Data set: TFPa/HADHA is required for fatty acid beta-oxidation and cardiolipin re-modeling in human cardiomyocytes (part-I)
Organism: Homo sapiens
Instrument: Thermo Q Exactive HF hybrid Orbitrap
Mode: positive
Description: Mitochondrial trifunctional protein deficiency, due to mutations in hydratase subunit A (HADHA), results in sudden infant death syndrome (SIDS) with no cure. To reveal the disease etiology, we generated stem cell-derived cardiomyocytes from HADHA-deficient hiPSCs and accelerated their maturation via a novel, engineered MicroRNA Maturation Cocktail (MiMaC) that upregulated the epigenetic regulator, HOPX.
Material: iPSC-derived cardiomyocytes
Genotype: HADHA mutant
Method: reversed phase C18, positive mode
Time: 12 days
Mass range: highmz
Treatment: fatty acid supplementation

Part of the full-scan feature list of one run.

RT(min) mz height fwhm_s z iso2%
9.07 1658.8617 1.4e5 10 - -
9.07 1373.9483 1.2e5 7 - -
9.07 1390.9745 9.9e4 7 - -
9.07 1396.9337 8.0e4 8 - -
9.07 1613.8888 6.0e4 6 - -
9.07 1689.7945 5.6e4 6 - -
9.07 1774.7759 4.9e4 4 1 -
9.07 1676.8335 4.8e4 11 - -
9.09 1569.9715 6.3e4 4 - -
9.11 1480.4309 8.1e4 9 - -
9.11 1683.8689 4.5e4 5 - -
9.12 1421.9449 6.1e5 9 1 -
9.12 1524.9947 5.5e5 10 1 19
9.12 1545.9794 2.3e5 6 1 43
9.12 1443.9245 1.8e5 5 1 -
9.12 1465.9119 1.7e5 6 1 -
9.12 1567.9628 1.4e5 5 1 -
9.12 1468.9291 9.8e4 4 - -
9.12 1626.9206 7.9e4 8 1 -
9.12 1544.4622 7.2e4 4 1 -
9.12 1533.4634 4.5e4 4 - -
9.12 1694.8079 4.4e4 11 - -
9.14 1402.9715 1.2e5 9 - -
9.14 1605.3683 7.3e4 5 - -
9.14 1625.9230 6.1e4 3 - -
9.14 1635.3548 5.2e4 4 1 -
9.14 1562.3817 5.0e4 4 - -
9.14 1610.8492 5.0e4 6 1 -
9.14 1643.8933 4.6e4 4 - -
9.14 1701.8358 4.4e4 2 - -
9.15 1533.3848 5.1e4 3 - -
9.15 1491.9328 7.1e5 8 1 -
9.15 1549.8830 2.3e5 4 1 82
9.15 1517.4356 2.0e5 4 - -
9.15 1470.4416 1.9e5 5 1 -
9.15 1492.4306 1.6e5 5 1 -
9.15 1607.8352 1.0e5 4 1 94
9.15 1485.8979 9.4e4 3 1 -
9.15 1592.8652 7.9e4 5 - -
9.15 1468.4266 7.6e4 5 - -
9.15 1479.4200 7.6e4 3 2 -
9.15 1606.8700 4.8e4 5 - -
9.15 1550.3818 4.8e4 3 1 -
9.15 1458.9451 4.7e4 2 1 -
9.16 1563.8857 6.6e4 6 2 -
9.16 1521.3857 5.9e4 4 1 -
9.16 1561.9079 4.6e4 4 - -
9.17 1384.2527 2.4e5 3 1 48
9.17 1480.9294 1.2e5 6 2 -
9.17 1533.8955 1.0e5 7 1 -
9.17 1563.3851 8.7e4 3 1 61
9.17 1589.8975 8.6e4 5 - -
9.17 1560.4215 6.8e4 5 2 -
9.17 1606.3776 5.6e4 7 - -
9.17 1443.1013 4.4e4 4 1 -
9.17 1489.4202 4.4e4 4 1 -
9.17 1495.4491 2.8e5 6 - -
9.17 1506.4404 2.6e5 6 - -
9.17 1636.8618 8.5e4 5 - -
9.17 1536.4171 5.6e4 2 - -
9.19 1552.3959 5.4e4 5 - -
9.19 1494.4413 3.5e5 5 - -
9.19 1505.9335 3.1e5 5 - -
9.19 1482.9488 3.1e5 7 2 -
9.19 1575.8986 3.1e5 5 - -
9.19 1577.9008 3.0e5 3 - -
9.19 1534.4051 1.5e5 5 - -
9.19 1546.8884 1.2e5 4 - -
9.19 1502.4234 1.1e5 3 - -
9.19 1580.8946 9.4e4 3 - -
9.19 1590.8792 7.9e4 6 - -
9.19 1491.4262 7.4e4 9 - -
9.19 1577.4000 7.3e4 6 - -
9.19 1550.0036 7.2e4 3 1 -
9.19 1556.9136 6.7e4 2 - -
9.19 1585.9184 6.6e4 4 - -
9.19 1514.4255 6.2e4 5 - -
9.19 1554.8975 6.0e4 5 - -
9.19 1562.8804 5.9e4 6 - -
9.19 1603.9085 4.8e4 6 - -
9.20 1522.0486 2.0e5 4 - -
9.20 1548.4185 1.4e5 4 - -
9.20 1472.4552 9.7e4 2 - -
9.20 1463.9246 9.6e4 4 - -
9.20 1572.8846 8.0e4 2 - -
9.20 1527.0936 7.8e4 4 - -
9.20 1514.0866 6.7e4 2 - -
9.21 1508.4542 6.4e5 7 - -
9.21 1539.0960 6.0e5 5 - -
9.21 1469.1878 5.6e5 5 1 -
9.21 1453.1590 5.0e5 5 - -
9.21 1453.2101 4.2e5 6 1 -
9.21 1470.2388 3.8e5 6 - -
9.21 1504.4400 2.3e5 7 - -
9.21 1469.1262 2.0e5 3 - -
9.21 1469.3001 1.8e5 4 - -
9.21 1433.9815 1.7e5 3 - -
9.21 1452.2672 1.5e5 3 1 -
9.21 1528.0181 1.5e5 3 - -
9.21 1545.0533 1.4e5 6 1 -
9.21 1469.4344 8.6e4 12 - -
9.21 1569.8835 7.7e4 7 - -
9.22 1457.0093 5.5e5 5 - -
9.22 1521.0434 4.8e5 5 - -
9.22 1554.1150 3.3e5 5 - -
9.22 1541.1024 2.4e5 6 - -
9.22 1788.2373 2.2e5 3 1 72
9.22 1505.0224 1.5e5 4 - -
9.22 1511.0633 1.3e5 4 - -
9.22 1523.0650 8.5e4 6 - -
9.22 1530.0332 5.1e4 4 - -
9.23 1514.9311 1.9e5 7 - -
9.23 1578.4062 9.8e4 7 - -
9.23 1523.4172 9.7e4 5 - -
9.24 1555.1177 1.4e5 5 - -
9.24 1458.0075 1.3e5 6 - -
9.25 1523.9873 7.0e5 18 - -
9.25 1506.9461 6.9e5 7 2 -
9.25 1540.1035 5.5e5 5 - -
9.25 1508.9605 5.4e5 10 - -
9.25 1518.4411 5.4e5 9 2 -
9.25 1452.2064 4.7e5 5 - -
9.25 1469.2363 4.5e5 6 - -
9.25 1468.8024 3.8e5 4 - -
9.25 1452.7840 3.7e5 4 - -
9.25 1553.1157 3.5e5 6 - -
9.25 1511.9208 3.5e5 6 1 62
9.25 1515.4329 3.0e5 3 - -
9.25 1547.9216 2.7e5 4 1 -
9.25 1473.7555 2.6e5 4 1 -
9.25 1485.4676 2.6e5 7 1 -
9.25 1485.9683 2.3e5 4 - -
9.25 1434.9855 2.3e5 5 - -
9.25 1501.4300 1.8e5 4 1 -
9.25 1512.4272 1.8e5 3 2 -
9.25 1525.0860 1.8e5 4 - -
9.25 1517.4459 1.4e5 8 - -
9.25 1431.0026 1.2e5 6 - -
9.25 1528.9350 1.1e5 3 - -
9.25 1570.8847 1.0e5 7 - -
9.25 1556.9223 9.8e4 3 - -
9.25 1555.9112 4.8e4 6 - -
9.26 1516.9496 2.3e5 4 - -
9.26 1525.4317 1.3e5 2 - -
9.26 1546.9202 9.1e4 2 2 -
9.26 1572.8886 8.2e4 2 - -
9.26 1585.9262 8.0e4 2 - -
9.26 1524.4161 7.8e4 5 - -
9.26 1544.4301 7.7e4 5 - -
9.27 1549.9133 9.7e4 2 - -
9.27 1527.9164 8.1e4 4 - -
9.27 1565.1114 7.7e4 6 - -
9.27 1486.9657 7.2e4 1 - -
9.27 1482.0281 4.3e5 4 1 -
9.27 1749.3581 3.5e5 2 1 27
9.27 1435.9764 9.7e4 3 - -
9.27 1634.8668 8.4e4 3 - -
9.27 1413.9756 6.6e4 6 - -
9.28 1509.4668 5.5e5 8 2 -
9.29 1748.3590 2.0e5 3 - -
9.29 1744.4008 8.7e4 2 - -
9.29 1571.8834 5.9e4 2 - -
9.29 1595.3829 5.9e4 2 - -
9.29 1684.3406 5.7e4 3 1 -
9.29 1606.3785 5.6e4 5 - -
9.29 1580.1346 4.9e4 3 - -
9.29 1565.8939 7.5e4 3 - -
9.29 1574.9074 6.0e4 3 - -
9.29 1499.4663 5.8e4 3 - -
9.31 1510.4714 3.5e5 8 - -
9.31 1530.9474 2.6e5 7 2 -
9.31 1589.9089 1.1e5 6 2 -
9.31 1538.9445 1.1e5 6 1 -
9.31 1591.9025 8.9e4 5 - -
9.31 1617.8944 7.1e4 6 - -
9.31 1527.9203 7.0e4 2 2 -
9.31 1414.9785 6.4e4 6 - -
9.31 1665.4506 6.4e4 2 1 -
9.31 1479.2230 6.1e4 3 - -
9.31 1495.2507 6.1e4 3 - -
9.31 1471.2401 5.4e4 2 - -
9.31 1539.4306 5.2e4 3 2 -
9.31 1566.9053 4.6e4 6 1 -
9.31 1571.8885 4.5e4 3 - -
9.31 1737.3706 4.3e4 2 1 -
9.32 1543.9569 6.2e5 7 1 54
9.32 1520.4578 4.4e5 8 1 -
9.32 1576.9028 3.5e5 9 - -
9.32 1533.9711 1.8e5 5 1 -
9.32 1560.4298 1.7e5 7 1 -
9.32 1510.9742 1.7e5 4 - -
9.32 1458.0273 1.4e5 5 1 -
9.32 1523.4820 1.3e5 4 - -
9.32 1439.9968 1.2e5 6 - -
9.32 1633.8530 9.0e4 8 - -
9.32 1667.4560 8.8e4 3 - -
9.32 1529.4449 8.6e4 3 1 -
9.32 1615.9024 8.0e4 6 - -
9.32 1557.4180 7.8e4 6 2 -
9.32 1546.4214 7.3e4 2 - -
9.32 1564.8953 7.0e4 3 - -
9.32 1596.8925 6.8e4 7 - -
9.32 1607.8854 6.5e4 2 - -
9.32 1710.3612 6.2e4 4 1 91
9.32 1619.3862 5.9e4 5 - -
9.32 1432.0027 5.9e4 2 1 -
9.32 1692.8196 5.7e4 2 - -
9.32 1632.8952 5.5e4 7 - -
9.32 1813.4085 5.3e4 2 - -
9.32 1559.4193 5.0e4 5 - -
9.32 1479.1101 5.0e4 3 - -
9.32 1678.8414 4.8e4 3 - -
9.32 1541.4322 4.7e4 4 - -
9.32 1645.3778 4.6e4 2 - -
9.32 1611.9381 4.4e4 5 1 -
9.33 1561.9326 1.2e5 7 - -
9.33 1534.4764 1.0e5 4 - -
9.33 1586.9320 7.4e4 8 - -
9.33 1618.3848 5.3e4 6 2 -
9.33 1461.0067 4.8e4 7 - -
9.34 1546.9543 1.3e5 4 - -
9.34 1573.4369 9.3e4 5 2 -
9.34 1529.9352 6.9e4 8 2 -
9.34 1511.4764 6.6e4 5 - -
9.34 1562.4329 5.8e4 6 - -
9.34 1540.9462 5.5e4 5 - -
9.34 1538.4318 5.1e4 2 - -
9.34 1655.8487 4.4e4 5 1 73
9.34 1560.9312 1.7e5 6 - -
9.34 1537.9381 1.1e5 8 - -
9.34 1591.4154 7.9e4 5 - -
9.34 1595.8936 7.7e4 5 - -
9.34 1616.9009 7.6e4 5 - -
9.34 1588.9024 7.5e4 7 2 -
9.34 1597.8971 7.1e4 6 1 -
9.34 1718.8343 6.4e4 7 - -
9.34 1620.3883 6.3e4 4 - -
9.34 1643.8869 5.0e4 5 - -
9.34 1648.8683 4.8e4 5 1 -
9.35 1522.4766 2.0e5 6 - -
9.35 1559.9247 9.9e4 7 - -
9.35 1603.4175 7.9e4 5 2 -
9.35 1619.8861 7.7e4 5 - -
9.35 1645.8937 4.5e4 6 - -
9.35 1599.3999 4.4e4 3 2 -
9.35 1533.4662 1.9e5 6 - -
9.35 1544.4612 1.4e5 5 1 -
9.35 1590.9084 1.2e5 6 - -
9.35 1460.0040 5.9e4 6 - -
9.35 1673.3701 5.2e4 4 - -
9.35 1631.3898 5.1e4 6 - -
9.35 1634.8597 8.9e4 7 - -
9.35 1541.9460 7.5e4 6 1 -
9.36 1573.9229 8.1e4 5 - -
9.36 1691.8111 4.8e4 7 - -
9.36 1601.9148 2.5e5 6 1 -
9.36 1628.9230 6.7e4 5 - -
9.36 1693.8119 5.3e4 7 - -
9.36 1620.8968 4.9e4 3 - -
9.37 1659.8720 1.1e5 7 1 -
9.37 1686.8957 5.7e4 10 - -
9.37 1717.8282 5.0e4 5 - -
9.37 1535.4736 4.7e4 6 - -
9.37 1461.9789 8.5e4 6 1 51
9.37 1602.4185 6.4e4 6 - -
9.37 1631.8932 5.8e4 4 - -
9.37 1721.8324 5.5e4 7 - -
9.37 1632.3949 4.8e4 5 1 -
9.37 1600.9071 4.7e4 6 - -
9.37 1569.9614 7.4e4 1 - -
9.37 1572.9282 5.6e4 2 - -
9.37 1647.8749 5.0e4 5 - -
9.37 1703.8575 4.5e4 3 - -
9.38 1720.8344 6.9e4 8 - -
9.40 1546.4731 5.0e4 5 - -
9.40 1648.3677 6.1e4 13 - -
9.40 1398.9495 4.7e4 10 - -
9.40 1466.0158 4.7e4 6 - -
9.42 1470.9438 7.0e4 4 - -
9.42 1557.4687 4.8e4 3 1 -
9.43 1569.9770 2.0e5 5 1 47
9.43 1397.9450 5.7e4 10 - -
9.43 1526.0085 6.1e5 8 1 48
9.43 1547.9927 2.9e5 5 1 50
9.43 1445.9402 1.4e5 5 - -
9.43 1469.9414 8.6e4 4 - -
9.43 1649.3712 7.3e4 10 - -
9.43 1627.9356 6.9e4 5 1 -
9.43 1687.8965 5.3e4 10 - -
9.43 1685.8873 4.3e4 9 - -
9.45 1446.9443 1.4e5 6 - -
9.45 1467.9233 1.2e5 6 1 -
9.45 1524.0681 1.1e5 8 - -
9.45 1674.3836 8.0e4 8 - -
9.45 1751.4211 5.4e4 8 - -
9.45 1482.4473 4.8e4 8 - -
9.47 1701.4015 7.8e4 5 - -
9.47 1675.3877 7.2e4 8 - -
9.47 1776.4301 5.9e4 5 - -
9.47 1610.8577 5.2e4 6 1 -
9.47 1562.9288 4.3e4 3 - -
9.48 1551.8999 1.3e5 6 - -
9.48 1553.9035 1.3e5 7 - -
9.49 1626.3751 4.5e4 3 1 -
9.50 1472.4556 1.2e5 5 - -
9.50 1609.8498 5.1e4 4 - -
9.50 1419.0065 7.0e5 7 1 39
9.50 1505.0280 7.0e5 16 - -
9.50 1522.0560 6.7e5 8 - -
9.50 1401.9804 6.4e5 7 1 37
9.50 1493.9407 4.9e5 7 1 -
9.50 1508.4580 2.6e5 6 - -
9.50 1506.9450 2.4e5 6 2 -
9.50 1552.9005 1.4e5 6 - -
9.50 1547.0668 1.4e5 5 1 -
9.50 1536.4227 1.0e5 5 2 -
9.50 1482.9451 9.7e4 4 2 -
9.50 1375.9643 7.0e4 10 1 -
9.50 1525.4314 7.0e4 5 - -
9.50 1572.8961 6.3e4 4 - -
9.50 1392.9910 5.8e4 11 1 -
9.50 1547.4286 5.7e4 6 1 -
9.50 1557.9333 5.5e4 3 - -
9.50 1612.8560 4.9e4 6 1 -
9.50 1646.8913 4.7e4 4 - -
9.50 1465.9307 4.6e4 4 - -
9.51 1423.9617 5.1e5 8 1 -
9.51 1578.9174 3.7e5 11 1 -
9.51 1496.4604 3.3e5 6 1 -
9.51 1635.8693 1.5e5 4 1 82
9.51 1494.4447 1.5e5 4 2 -
9.51 1530.0363 1.4e5 5 1 -
9.51 1578.4135 1.2e5 7 - -
9.51 1552.0195 8.0e4 6 1 -
9.51 1504.4445 7.8e4 6 1 -
9.51 1700.4027 7.6e4 6 - -
9.51 1664.8879 7.6e4 5 1 -
9.51 1471.4476 7.5e4 5 - -
9.51 1554.9038 7.4e4 5 - -
9.51 1574.9025 6.6e4 9 - -
9.51 1565.4069 6.4e4 4 2 -
9.51 1596.8903 6.2e4 3 - -
9.51 1514.4366 5.9e4 7 - -
9.51 1754.4335 4.8e4 3 - -
9.51 1491.4400 4.7e4 4 1 -
9.51 1569.4224 4.3e4 2 - -
9.52 1548.9150 9.9e4 2 - -
9.52 1473.4591 8.1e4 4 1 -
9.52 1449.0343 7.4e4 4 - -
9.52 1575.4175 4.5e4 3 - -
9.52 1581.9229 1.2e5 11 - -
9.52 1549.0794 6.5e4 5 - -
9.52 1694.8283 5.2e4 7 - -
9.53 1508.9631 3.9e5 6 2 -
9.53 1507.9505 2.4e5 6 - -
9.53 1506.4534 1.2e5 10 - -
9.53 1579.4165 1.2e5 7 1 -
9.53 1555.9107 7.3e4 5 - -
9.53 1608.3927 7.1e4 6 - -
9.53 1488.4816 7.1e4 5 - -
9.53 1621.8999 6.5e4 6 - -
9.53 1608.8913 6.4e4 6 1 -
9.53 1649.8840 4.5e4 4 - -
9.53 1520.4583 4.1e5 8 - -
9.53 1517.4516 1.6e5 6 - -
9.53 1596.3892 4.7e4 4 - -
9.54 1498.4749 6.6e5 6 1 -
9.54 1577.9146 3.5e5 11 - -
9.54 1491.9571 2.5e5 7 - -
9.54 1549.4358 2.1e5 7 2 -
9.54 1580.9205 2.1e5 10 - -
9.54 1513.9375 1.9e5 7 1 -
9.54 1454.2200 1.7e5 5 1 -
9.54 1471.2502 1.7e5 4 1 50
9.54 1435.9967 1.0e5 3 1 73
9.54 1556.1335 9.7e4 6 1 -
9.54 1587.9402 7.9e4 8 1 -
9.54 1573.8974 6.9e4 7 - -
9.54 1617.9132 6.8e4 9 - -
9.54 1532.0455 6.2e4 3 - -
9.54 1546.4375 5.9e4 5 - -
9.54 1527.4379 5.8e4 4 1 107
9.54 1538.4337 5.4e4 3 - -
9.55 1541.1117 1.8e5 5 1 48
9.55 1476.2044 1.1e5 5 1 -
9.55 1564.8966 7.6e4 6 - -
9.55 1454.2821 7.5e4 3 1 -
9.55 1528.9311 7.2e4 5 - -
9.55 1471.3129 7.1e4 4 1 -
9.55 1651.3829 6.0e4 6 - -
9.55 1568.4193 5.8e4 2 - -
9.55 1433.0097 5.8e4 2 - -
9.55 1576.4145 5.8e4 2 - -
9.55 1791.2527 4.6e4 3 - -
9.56 1551.4391 7.9e4 2 - -
9.56 1558.9294 6.6e4 7 2 -
9.56 1510.4709 4.7e5 5 1 -
9.56 1510.9776 3.7e5 8 2 -
9.56 1521.4634 3.4e5 8 - -
9.56 1492.9514 2.3e5 6 - -
